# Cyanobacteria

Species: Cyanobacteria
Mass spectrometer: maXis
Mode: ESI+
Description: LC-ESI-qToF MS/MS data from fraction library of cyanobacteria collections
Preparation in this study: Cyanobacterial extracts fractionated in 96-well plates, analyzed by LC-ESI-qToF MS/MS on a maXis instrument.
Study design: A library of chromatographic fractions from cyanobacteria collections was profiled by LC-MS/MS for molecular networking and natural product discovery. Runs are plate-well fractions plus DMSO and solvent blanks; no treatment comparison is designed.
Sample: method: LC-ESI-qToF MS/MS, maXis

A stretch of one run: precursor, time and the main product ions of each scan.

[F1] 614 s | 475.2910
Peak m/z,Int.
473.1026,100
473.3452,67
172.1123,61
135.0017,51
434.2968,43
472.4867,36
270.9866,34
441.2780,31
435.3215,31
133.0999,29
440.3579,28
157.1013,28
129.1471,27
472.2731,26
430.4822,26
438.2906,26
388.3074,25
406.2260,25
340.1097,24
255.9291,24
405.1240,24
473.5062,24
122.0921,23
359.7030,23
420.2400,23
397.1554,23
415.2584,23
425.4934,21
448.9050,21
454.8007,21
472.3899,21
241.1290,21
276.2028,21
197.0789,20
249.1471,20
403.1721,20

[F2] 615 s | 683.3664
Peak m/z,Int.
158.9603,100
681.4266,89
214.1388,83
311.3020,81
638.4140,81
474.9881,71
479.1775,69
216.9284,65
514.0175,65
529.3546,65
283.2607,64
477.9326,63
431.8869,61
159.1429,59
681.4991,59
158.0229,56
181.0776,56
315.2202,56
492.3503,56
597.3893,56
681.3150,56
499.1770,55
150.1231,53
200.1380,53
365.2601,53
423.3374,53
430.9281,53
200.9439,52
289.1782,52
329.2522,52
595.3389,52
628.5139,52
667.5192,52
354.2335,51
362.9253,51
409.8593,51

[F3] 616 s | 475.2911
Peak m/z,Int.
473.3466,100
473.1020,90
472.3034,36
472.1219,33
437.2790,31
411.3551,26
441.2747,25
101.0830,24
336.9323,24
431.2876,23
432.2426,22
173.1215,22
473.2936,22
376.2435,21
472.8125,20
472.3490,20
319.2246,19
116.0482,18
283.2742,18
172.1117,18
239.1526,18
313.2698,18
459.2929,18
219.1731,17
104.0693,17
247.1381,17
324.2674,17
405.3074,17
436.3267,17
355.1703,17
361.2254,17
301.2072,16
305.1635,16
437.1417,16
460.2738,16
270.9742,16

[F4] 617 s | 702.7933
Peak m/z,Int.
226.9501,100
362.9255,59
430.9142,42
566.8844,35
498.9021,27
567.8893,16
634.8828,15
261.1984,14
531.3662,13
533.3770,13
268.9760,12
365.1042,12
477.4109,12
495.8708,12
134.0865,11
183.9133,11
265.9661,11
461.3116,11
499.8975,11
568.8834,10
657.4614,10
148.0653,10
388.2554,10
463.2795,10
431.9200,10
698.9608,10
297.1703,9
592.7542,9
699.5869,9
227.9553,9
336.9396,9
479.2341,9
533.2943,9
548.1360,9
685.4293,9
699.4269,9

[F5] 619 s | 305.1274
Peak m/z,Int.
303.1046,100
303.1410,94
94.9499,64
213.2429,58
113.9851,57
215.0487,56
257.1534,56
247.8773,54
166.9781,52
129.9967,51
216.9113,51
185.1082,49
185.1542,48
186.9209,48
219.9872,48
238.9101,48
303.1734,47
302.7775,43

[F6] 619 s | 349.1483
Peak m/z,Int.
218.1731,100
347.2881,87
134.9984,61
258.0852,52
309.2057,48
307.2595,46
326.2920,46
332.2236,43
347.1274,42
347.2032,42
211.1480,40
347.2594,38
347.1630,36

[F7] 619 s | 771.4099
Peak m/z,Int.
226.9496,100
430.9177,72
362.9243,53
158.9643,50
498.8925,41
634.8668,38
566.8889,26
641.4907,25
227.9551,23
345.9068,23
508.9384,22
155.0634,21
351.1702,21
159.0152,21
561.3568,21
574.2761,21
729.4067,21
352.8874,20
514.2487,20
769.4677,20
200.9556,19
260.1388,19
518.3673,19
767.5696,19
349.2750,19
295.1609,18
349.1709,18
323.2263,18
456.3050,18
631.8267,18
703.4089,18
249.0691,17
287.0714,17
367.2561,17
531.3856,17
628.4553,17

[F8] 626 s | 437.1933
Peak m/z,Int.
434.2808,100
320.8658,81
371.1643,63
435.2245,62
435.3409,51
435.2627,50
298.9185,43
149.0231,41
388.8513,40
303.2650,39
401.1369,37
368.0677,35
167.0728,35
367.2056,35
301.1793,34
394.3042,34
397.3483,34
434.2384,34
252.8715,33
268.1868,33
400.3961,33
422.3716,33
397.2531,32
348.8800,32
369.1373,32
399.3347,32
406.2258,32
407.3976,32
98.0652,31
140.1152,31
369.1870,31
372.1697,30
157.0763,29
209.1486,29
217.0983,29
303.2096,29

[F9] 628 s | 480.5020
Peak m/z,Int.
441.2972,100
477.3176,72
478.3297,49
226.9522,48
478.7984,45
347.2542,42
290.1906,41
432.2990,40
401.3765,39
293.1776,39
423.3127,37
461.4140,37
255.2832,36
256.2969,36
401.3084,36
438.3570,36
460.2778,36
431.3783,36
444.8251,36
446.2950,36
477.1368,36
341.1414,35
164.9170,34
309.3099,34
364.8798,34
184.8858,33
434.2841,33
155.0605,33
219.0993,32
242.2809,32
445.3582,32
463.3606,32
458.2525,31

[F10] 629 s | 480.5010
Peak m/z,Int.
441.2980,100
477.2945,40
363.3259,32
149.0222,29
461.3637,28
411.7381,26
405.3118,24
228.2628,23
168.0618,23
440.3185,23
213.1876,22
127.1469,22
349.1586,21
256.2993,21
421.3442,21
188.1055,20
341.2478,20
442.2958,20
148.1281,19
286.3091,19
381.3157,19
417.3202,19
477.2339,19
401.2944,19
448.7233,19
210.0357,19
256.8145,19
355.7401,19
478.9897,19
127.0684,18
299.8444,18
417.2592,18
465.4375,18
390.9883,17
415.3519,17
133.0860,17

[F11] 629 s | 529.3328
Peak m/z,Int.
226.9498,100
319.1425,83
527.2767,68
487.3359,64
527.4211,62
488.3421,50
375.2056,50
243.1194,36
465.3497,36
463.1933,34
334.1910,33
522.3778,33
219.1021,32
314.6761,32
486.3770,31
180.1442,30
305.1422,30
137.0609,29
469.3197,28
202.0536,28
231.1890,27
261.1337,27
303.2372,27
527.3655,27
249.1500,26
485.3552,26
178.9019,25
443.3028,25
485.2193,25
525.9537,25
526.4050,25
191.0669,25
475.8031,25
510.4011,25
184.8884,24
393.1630,24

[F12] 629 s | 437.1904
Peak m/z,Int.
434.2823,100
216.1055,65
185.8897,56
142.0839,55
435.3820,53
435.2159,52
149.0157,51
371.1659,51
396.3215,51
183.0802,47
301.1757,46
372.2937,45
228.2278,44
379.2670,44
158.9595,42
232.9804,38
252.8700,38
320.8616,38
405.3919,38
226.9464,31

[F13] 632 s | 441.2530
Peak m/z,Int.
438.2344,100
439.2368,64
439.2713,49
226.9538,49
97.1002,34
439.3360,33
154.0983,28
391.3627,28
237.1630,28
424.3639,27
401.3024,27
423.3410,26
213.1211,25
357.1417,25
399.2546,25
308.8924,25
341.3144,25
300.1618,24
310.3293,24
367.2783,24
121.0982,24
361.3540,24
400.2969,24
406.3625,24
358.1652,23
205.2082,22
304.9759,22
351.2479,22
439.5054,22
371.1573,22
423.3738,22
343.9477,21
373.2316,21
395.3421,21
189.0155,21
222.1375,21

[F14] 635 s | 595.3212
Peak m/z,Int.
525.2836,100
593.3471,81
340.0291,56
593.4258,54
173.0796,53
279.2001,51
226.9494,46
398.8690,45
181.1170,44
317.2831,42
158.0479,40
593.4034,40
303.2653,39
284.1589,37
444.4142,37
144.1023,37
189.0894,37
210.1081,37
243.1228,37
158.9631,36
171.0595,36
232.0857,35
529.8171,35
197.0733,34
342.2155,34
416.2768,34
267.1537,33
463.3695,33
293.2118,33
509.2607,33
252.8819,32
529.5195,32
219.9632,31
282.2738,31
301.1726,31
327.0825,31

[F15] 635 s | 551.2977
Peak m/z,Int.
492.5524,100
549.3267,90
481.2579,81
485.3628,70
482.2629,69
465.3460,63
372.8934,59
486.3672,58
209.1085,55
261.2048,55
487.4313,54
412.9871,53
508.9194,53
287.1113,52
326.1763,52
547.4046,51
548.3130,51
156.0731,49
173.0168,49
241.9608,48
276.1499,48
457.3332,48
485.2754,48
509.3170,48
534.5677,48
130.1598,47
469.8032,47
366.3523,45
487.3698,45
508.5470,45
509.5615,45
505.3260,43
519.4268,43
158.9622,42
234.1240,42
272.0850,42

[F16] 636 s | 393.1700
Peak m/z,Int.
149.0192,100
167.0291,68
391.3001,52
390.1811,41
101.0012,37
362.6977,37
376.8881,37
323.7766,36
391.2159,36
172.1130,35
313.1711,34
343.1509,33
390.2482,33
323.1862,32
252.8761,30
155.1101,30
143.0747,29
345.3511,29
356.2284,29
374.2968,29
391.1653,29
318.2689,28
158.9649,27
317.2758,26
226.9491,23

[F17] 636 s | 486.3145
Peak m/z,Int.
442.2943,100
483.3369,69
484.3436,63
381.9690,57
125.0624,48
167.0652,44
177.0149,44
477.3411,44
361.1345,44
449.0946,40
482.5543,40
265.9563,38
439.4241,38
441.2904,38
484.5450,38
226.8923,37
352.8940,37
369.2636,37
191.0643,36
442.3611,36
351.1768,35
106.0679,34
217.0866,34
436.9086,33
456.2784,33
484.2603,33
279.1435,32
443.3091,32
484.4136,32
483.2705,31
216.9199,29
226.9508,29

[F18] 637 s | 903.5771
Peak m/z,Int.
485.3584,100
441.2953,89
226.9501,69
362.9260,39
486.3607,35
903.5691,31
430.9145,24
634.8757,21
770.8396,19
442.2998,18
480.5488,16
901.5427,16
294.9375,15
315.1459,14
265.9705,13
819.6803,13
566.8865,12
373.2083,12
498.8957,12
505.2274,12
443.3018,12
149.1397,11
374.9014,11
499.3813,11
535.2808,11
487.3676,10
363.9189,10
207.9562,10
553.2811,10
771.8516,10
399.2067,10
447.9105,10
613.4363,10
427.8647,9
462.3419,9
592.2731,9

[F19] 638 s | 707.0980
Peak m/z,Int.
226.9509,100
297.0877,44
362.9244,43
373.1020,36
447.1096,30
430.9092,27
498.8887,27
372.1076,24
705.4910,24
320.2282,21
365.7284,21
660.2914,21
624.6149,20
215.1768,19
425.3421,19
235.0903,18
445.1211,18
159.0050,18
579.0199,18
703.6193,18
270.9672,18
492.0551,18
506.1677,18
705.5505,18
361.0329,17
401.9948,17
419.1237,17
437.8663,17
541.3474,17
212.0044,16
241.0396,16
319.2178,16
477.2288,16
477.3592,16
265.9664,16
576.7767,16

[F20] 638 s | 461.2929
Peak m/z,Int.
445.3589,100
458.3622,86
149.1011,79
334.1954,79
226.9512,73
199.0925,69
275.1644,57
393.2170,56
194.0907,55
458.2787,52
385.2273,50
447.8144,49
191.1416,48
247.1259,48
423.3624,48
189.0923,46
205.0431,46
421.2993,46
445.2875,46
122.1010,45
325.0313,45
328.9746,45
374.1473,45
444.3265,45
158.9649,44
374.8365,44
127.0306,43
261.1311,43
375.1987,43
396.9525,42
459.3230,40
443.3325,35

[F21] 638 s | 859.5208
Peak m/z,Int.
441.2974,100
442.2984,26
226.9490,9
315.1568,7
443.3050,6
461.3549,3
294.8770,3
240.0552,3
509.2476,3
482.3313,2
327.1512,2
573.4747,2
441.3919,2
325.1713,2
441.2117,2
442.2320,2
470.3730,2
619.2512,2
289.1413,2
416.8741,2
440.3371,2
447.9112,2
161.0538,2
300.9554,2
307.0750,2
455.8499,2
456.9253,2
622.8559,2
671.4789,2
857.9128,2
132.9830,2
133.0656,2
176.0714,2
209.0368,2
320.8663,2
817.8427,2

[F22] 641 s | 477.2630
Peak m/z,Int.
474.3439,100
337.1458,74
475.3036,70
321.2007,62
475.3745,56
131.0899,51
271.1341,51
342.2046,50
366.8057,49
300.0378,48
158.9623,47
184.8914,47
268.2913,47
403.1283,47
473.9611,47
193.1188,46
177.1262,45
270.9748,45
239.2357,44
243.9363,44
256.7670,44
435.3258,43
439.1450,43
128.1046,42
345.1960,42
119.0836,41
440.7225,41
459.2750,41
441.7632,40
172.1047,38
177.1050,38
349.1963,38
179.1071,37
196.9928,37
270.3058,36
359.2241,36

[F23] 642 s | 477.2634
Peak m/z,Int.
152.0673,100
268.1250,100
171.0621,98
229.1065,96
288.0290,91
459.2780,89
475.0964,89
242.2827,87
200.9466,85
364.8951,85
186.0890,84
441.3365,82
475.3615,82
270.9734,80
447.6538,80
474.4548,80
474.8015,80
337.1513,78
433.3158,78
441.2566,78
461.4355,78
270.3090,76
301.2554,76
449.1832,76
283.1234,75
455.1783,75
460.2720,75
266.1803,71
279.1901,71
379.2015,71
473.0949,71
257.0922,69
435.3148,69
144.1023,67
213.1297,67
276.9704,67

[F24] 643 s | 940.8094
Peak m/z,Int.
522.5963,100
523.5977,28
226.9478,17
524.6036,9
582.2457,8
430.9089,7
190.9323,7
455.3439,6
252.0763,6
477.3759,6
937.5427,6
437.1915,6
485.3714,6
521.4238,6
362.9372,5
333.0357,5
227.9563,5
261.1243,5
739.8670,5
270.9898,5
442.3151,5
746.8921,5
505.3169,5
563.8378,5
583.8888,5
464.9210,5
657.4307,5
880.3712,5
457.3799,4
470.3681,4
501.3842,4
527.3879,4
673.8672,4
369.0878,4
440.9896,4
613.2147,4

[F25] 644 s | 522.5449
Peak m/z,Int.
184.8870,100
270.3157,76
442.2953,56
485.8128,56
451.3178,55
130.1646,48
452.3314,48
519.3511,46
453.1781,45
298.0187,43
520.3307,42
221.1397,40
283.2681,40
442.3290,40
485.7821,40
480.3212,39
520.8074,39
198.0078,38
482.3982,38
519.1876,37
282.2878,36
320.8630,36
457.8534,36
405.8461,36
455.3153,36
282.3178,35
519.4234,35
323.2478,34
381.0956,34
388.8519,34
483.3350,34
257.1917,33
516.3671,33
316.1861,32
321.8634,32
495.2518,31

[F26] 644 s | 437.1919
Peak m/z,Int.
371.1603,100
435.1894,82
375.2624,69
291.3076,64
434.1733,63
240.2405,60
184.8863,56
373.8669,55
150.0308,53
372.1645,53
411.4367,51
336.7468,50
434.2822,50
132.0784,49
254.8772,47
300.9696,47
191.1858,46
321.2263,46
187.0733,45
371.2477,45
301.1794,42
435.2857,42
434.3646,40

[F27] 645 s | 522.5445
Peak m/z,Int.
485.3611,100
520.3327,92
478.3085,89
388.8473,84
483.3467,81
441.2966,78
390.2057,77
451.3225,77
442.2997,65
520.3651,60
337.1666,49
253.0792,48
452.3198,47
478.3816,46
337.8611,45
479.3077,43
507.3773,43
216.9170,42
385.2783,42
479.1042,42
501.3535,42
519.3431,42
255.1249,41
519.3047,41
519.7814,41
519.8222,41
241.1726,40
457.2658,40
504.3165,40
480.3565,38
144.9972,38
448.3200,38
226.9557,37
443.3292,37
478.2379,37
512.3958,37

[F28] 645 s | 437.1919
Peak m/z,Int.
434.2883,100
252.8683,96
321.8641,86
429.2165,72
435.3336,71
434.1441,66
409.1876,63
435.2938,63
240.2311,59
186.8817,58
258.0378,58
305.1709,57
179.1021,56
406.2267,53
320.8586,52
315.1466,51
301.1696,49
435.2225,49
322.8650,48
371.1670,47
434.3306,47
374.2591,46
423.3872,46
434.2008,46
435.0441,46
184.8838,33

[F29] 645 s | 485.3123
Peak m/z,Int.
441.2960,100
442.2987,50
482.5507,23
483.2571,17
443.3063,13
483.3382,11
90.9790,11
482.4066,10
442.3913,10
305.3552,10
229.0919,10
446.4524,9
144.0715,8
482.2615,8
389.3018,8
445.3643,8
461.2654,8
275.1131,7
346.6916,7
453.3176,7
175.0175,7
194.0936,7
417.1547,7
370.7033,7
440.4224,7
483.5497,7
284.8104,7
351.1701,7
481.5409,7
232.0921,6
265.9666,6
429.2742,6
129.9830,6
444.2932,6
449.3401,6
465.3553,6

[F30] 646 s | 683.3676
Peak m/z,Int.
158.9632,100
681.3918,64
362.9215,63
683.3636,58
263.8875,44
301.2167,44
507.2967,44
138.1606,42
346.8694,42
592.8133,42
301.1696,42
615.3412,41
175.0723,40
199.1516,39
525.3804,37
665.5222,37
681.4250,37
622.5186,36
346.1879,36
513.2292,36
650.9333,36
254.8707,35
299.2116,35
371.1555,35
679.6760,35
210.0997,34
227.9550,34
351.3752,34
465.3338,34
226.9528,33
233.1512,33
321.2404,33
325.0530,33
458.2705,33
545.0110,33
598.3855,33

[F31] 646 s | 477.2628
Peak m/z,Int.
337.1536,100
389.2085,54
475.3228,28
441.2941,21
390.2112,20
127.1469,20
459.2787,19
474.3054,19
186.1241,18
474.8272,16
338.1563,16
270.9721,16
158.9627,15
345.2474,15
378.1636,15
321.3216,15
407.3694,15
271.9796,14
352.1019,14
384.0052,14
207.0648,14
411.1381,14
430.2589,14
434.2673,14
461.2684,14
134.0910,14
329.7214,14
460.3331,13
128.1450,13
211.1474,13
406.3139,13
182.0828,12
197.0005,12

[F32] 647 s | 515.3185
Peak m/z,Int.
477.3073,100
478.3157,23
337.1498,19
242.9333,16
451.3131,16
226.9508,14
196.9977,12
512.8223,11
126.0589,11
512.5714,11
390.2157,10
389.2039,10
512.3512,10
513.3339,10
378.8952,8
107.0846,7
135.0049,7
478.3542,7
472.0979,7
332.9156,7
435.3211,7
475.3867,6
391.2166,6
447.9187,6
473.1378,6
175.9523,6
163.0798,6
177.1128,6
336.8041,6
338.8593,6
496.0697,6
107.9656,6
207.8098,6
407.2088,6
275.1190,6
430.2424,6

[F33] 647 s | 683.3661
Peak m/z,Int.
681.4567,100
226.9510,79
417.3365,48
330.2599,48
402.2574,47
472.2813,43
367.2283,43
232.0975,41
612.3524,40
331.1718,39
451.3048,39
547.1483,39
158.9646,38
542.3513,38
117.0943,37
265.1391,37
265.9628,37
558.4738,37
413.2616,36
593.3101,36
680.6394,36
301.1205,35
611.4222,35
622.5021,35
311.1882,34
362.9211,34
479.2075,34
650.4343,34
680.5945,34
511.2421,33
652.9536,33
678.9276,33
228.1497,32
235.1295,32
303.1333,32
442.8631,32

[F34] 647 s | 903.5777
Peak m/z,Int.
441.2961,100
226.9494,41
442.3005,22
634.8666,12
770.8463,12
485.3550,11
498.9066,10
702.8625,10
566.9125,9
483.3279,8
362.9250,7
901.5682,7
443.3058,7
562.4539,7
481.5493,7
623.2851,7
452.3172,6
315.1564,6
440.1958,6
771.8430,6
359.8952,5
668.2539,5
608.2511,5
609.2692,5
899.5839,5
319.1816,5
462.8594,5
215.1005,5
217.1049,5
591.2391,5
768.3203,5
234.1633,5
323.3541,5
451.3141,5
482.3311,5
531.3886,5

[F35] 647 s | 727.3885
Peak m/z,Int.
452.3162,100
685.4300,89
725.4329,80
226.9491,68
158.9722,63
727.3933,62
243.1163,50
259.0769,47
525.7211,47
680.5045,46
197.9763,45
725.4908,45
311.9327,43
236.1221,42
656.5224,42
708.5664,42
725.1227,42
129.9895,41
173.0218,41
321.2395,41
531.3519,41
610.3305,41
656.9864,41
661.4870,41
225.1155,40
524.8273,39
724.5785,39
329.2519,38
184.8857,37
200.9521,37
307.2173,37
318.2120,37
594.4287,37
655.4064,37
197.9372,36
521.9006,36

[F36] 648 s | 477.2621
Peak m/z,Int.
337.1541,100
475.1028,47
475.3703,45
403.3520,35
474.3503,29
475.3008,29
371.1703,25
206.1241,22
209.0395,21
221.1392,20
167.1090,20
342.9595,20
118.9663,19
270.9781,19
431.2877,19
446.7914,19
474.0981,19
196.9963,18
357.2733,18
433.3810,17
453.3297,17
459.2783,17
133.0862,17
391.2171,17
404.3636,17
173.1137,16
230.2434,16
420.8971,16
451.3028,16
461.0212,16
141.1252,16
169.1522,16
299.9344,16
436.9796,16
475.2330,16
158.9648,16

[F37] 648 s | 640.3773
Peak m/z,Int.
228.0238,100
638.5105,82
469.9298,73
637.3987,67
372.3557,62
283.2586,58
279.1736,51
506.3161,50
264.2660,46
295.1877,46
321.0901,46
575.4438,44
300.9690,43
441.2885,43
585.2505,43
107.0786,42
357.2809,42
569.2938,42
594.3928,42
636.4149,42
364.1431,41
619.6339,41
226.9467,40
371.1601,40
420.7828,38
303.0678,37
430.9110,37
459.2841,37
573.3981,37
574.8569,37
129.9851,36
465.1315,36
637.5046,36
252.1965,35
360.2430,35
637.5397,35

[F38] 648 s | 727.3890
Peak m/z,Int.
685.4380,100
226.9521,73
566.8847,68
206.0527,59
282.9528,58
359.3712,55
158.9630,54
474.5027,54
687.4468,54
587.2883,52
725.4408,51
288.9314,49
271.0728,48
309.1002,48
515.3447,48
455.2974,47
184.8887,46
555.3567,46
165.1293,44
391.1935,44
565.2468,44
582.3756,44
686.4321,44
214.0545,43
235.1206,43
698.4350,43
724.5013,42
129.9874,41
293.1880,41
369.7840,41
459.7917,41
442.3130,40
517.2526,40
593.4182,40
232.9807,39
258.1397,39

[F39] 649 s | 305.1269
Peak m/z,Int.
303.1403,100
303.1115,96
303.1903,70
126.9727,35
220.9390,33
209.2072,28

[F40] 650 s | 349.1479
Peak m/z,Int.
347.1659,100
347.2522,51
197.9774,39
346.1889,39
188.0628,38
279.1515,37
347.3412,35
161.1352,34
286.0515,34
218.1766,34
129.9856,33
305.0501,31
160.1341,29
